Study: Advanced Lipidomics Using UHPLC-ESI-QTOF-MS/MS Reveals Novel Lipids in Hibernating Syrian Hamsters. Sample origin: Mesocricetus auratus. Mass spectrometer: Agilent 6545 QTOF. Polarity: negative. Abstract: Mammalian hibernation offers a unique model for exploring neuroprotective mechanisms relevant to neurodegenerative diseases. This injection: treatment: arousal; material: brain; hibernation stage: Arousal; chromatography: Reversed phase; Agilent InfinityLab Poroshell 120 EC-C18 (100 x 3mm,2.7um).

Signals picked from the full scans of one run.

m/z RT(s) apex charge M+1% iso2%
116.972 150 8.5e2 - - -
452.277 150 2.8e3 1 27 -
1006.009 150 1.1e3 - - -
223.021 150 8.4e2 - - -
356.280 151 2.7e3 1 31 -
387.025 151 1.3e3 - - -
228.938 151 1.2e3 - - -
146.966 151 1.3e3 - - -
305.022 151 1.1e3 - - -
361.259 152 3.8e3 1 26 -
282.957 152 1.7e3 - - -
182.970 152 9.9e2 - - -
349.274 152 5.2e3 1 21 -
449.267 152 1.5e3 1 38 -
511.016 152 9.0e2 - - -
446.963 152 8.9e2 - - -
347.011 152 1.1e3 - - -
543.225 153 8.7e2 - - -
575.235 153 8.4e2 - - -
549.242 154 4.7e3 1 28 -
412.343 154 4.0e3 1 32 -
631.244 154 2.9e3 1 29 -
407.217 154 1.3e3 - - -
405.209 154 1.3e3 - - -
473.282 154 1.2e3 - - -
282.252 154 1.0e3 - - -
589.234 154 9.5e2 - - -
411.230 154 5.5e3 1 26 -
388.211 154 4.3e3 1 24 -
711.522 154 2.5e3 1 44 28
642.485 154 2.0e3 1 58 -
361.191 154 1.7e3 1 24 31
875.464 154 1.6e3 1 54 -
955.677 154 1.2e3 1 64 -
765.430 154 9.5e2 1 62 -
527.177 154 8.9e2 - - -
580.361 155 5.7e3 1 35 10
529.401 155 4.1e3 1 38 10
369.242 155 3.4e3 1 26 -
793.461 155 3.4e3 1 48 18
